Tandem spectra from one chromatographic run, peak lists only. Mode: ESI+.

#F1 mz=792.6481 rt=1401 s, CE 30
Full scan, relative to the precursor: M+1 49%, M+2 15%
60.0809 59
61.9656 42
84.9856 47
92.0073 73
92.0122 100
120.9433 47
276.1864 62
359.1155 62
615.9132 58
631.1085 56

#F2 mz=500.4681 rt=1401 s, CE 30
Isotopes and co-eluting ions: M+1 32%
67.0541 38
80.0232 31
81.0696 65
83.0855 40
92.0062 44
92.0107 54
109.1008 33
112.1196 34
135.8541 29
395.0474 43
500.4687 100

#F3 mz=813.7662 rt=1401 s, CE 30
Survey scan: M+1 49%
60.0808 100
92.0108 5
98.1038 5
222.0157 6
351.8547 5
393.0149 6
453.3808 5
569.3422 6
569.4256 6
592.2665 6
643.0382 6

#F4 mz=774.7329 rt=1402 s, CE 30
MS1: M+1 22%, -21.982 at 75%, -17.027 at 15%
67.0542 33
81.0696 61
83.0855 35
92.0094 89
95.0850 61
109.1013 35
121.1009 65
127.9908 34
173.8700 36
174.1388 55
290.2295 36
501.4685 77
502.4723 100
503.4730 92
530.4947 39
548.1934 37
550.4808 42
621.4962 46

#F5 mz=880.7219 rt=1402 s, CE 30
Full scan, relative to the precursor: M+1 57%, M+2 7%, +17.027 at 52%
66.9966 37
88.9342 37
92.0064 66
92.0124 100
102.1276 36
103.0128 39
189.9475 41
267.8027 44
298.0216 40
549.4849 90

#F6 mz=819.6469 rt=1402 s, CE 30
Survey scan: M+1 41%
66.0835 26
81.0699 39
84.0231 29
91.0738 25
92.0078 100
98.1346 27
109.9867 29
129.0463 29
241.9181 33
523.6672 36
547.7655 33
761.3564 40
819.6517 58

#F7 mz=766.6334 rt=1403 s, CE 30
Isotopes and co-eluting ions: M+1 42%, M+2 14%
66.0926 29
67.9899 43
85.8873 32
89.0595 82
92.0116 75
102.1276 100
200.8737 40
243.9541 42
369.7832 38
484.2979 46

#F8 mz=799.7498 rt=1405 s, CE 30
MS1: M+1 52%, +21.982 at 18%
69.0698 35
81.0695 40
92.0077 100
92.0132 44
95.0852 64
97.1014 40
114.9830 35
122.1041 35
135.1161 36
191.1797 35
238.0816 36
294.7473 35
520.4428 79
521.4461 48
527.4833 38
528.4890 92
555.5128 42
656.6215 35

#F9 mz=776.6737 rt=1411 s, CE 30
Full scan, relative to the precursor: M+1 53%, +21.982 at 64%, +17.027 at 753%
57.0700 33
67.0541 43
68.0105 34
69.0697 64
81.0696 87
92.0074 100
93.0694 52
95.0852 82
109.1009 48
121.1006 40
167.0889 37
505.4215 61
507.4395 85
773.0662 48
776.6671 68

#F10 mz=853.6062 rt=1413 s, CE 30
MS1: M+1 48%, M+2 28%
74.0961 90
80.9476 100
92.0113 51
217.1244 14
250.8920 14
391.9261 16
574.7031 19
643.9664 17
795.6509 39

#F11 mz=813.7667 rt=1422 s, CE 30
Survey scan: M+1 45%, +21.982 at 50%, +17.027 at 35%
92.0114 100
107.9221 32
312.2256 33
411.1104 36
533.3087 36

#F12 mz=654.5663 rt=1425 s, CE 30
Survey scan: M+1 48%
92.0065 100
92.0114 96
120.8865 42
278.2685 49
311.0602 46
360.9364 43
555.8681 49
591.7043 48

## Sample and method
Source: Mus musculus
MS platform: Thermo Q Exactive Orbitrap
Sample: cobalamin: 500 nM; material: differentiated adipocytes (cultured cells); time: 96 h; genotype: Bckdha knockout; strain: 3T3-L1; treatment: iso-FA 16:0[D7] tracer; dose: 100 uM
Title: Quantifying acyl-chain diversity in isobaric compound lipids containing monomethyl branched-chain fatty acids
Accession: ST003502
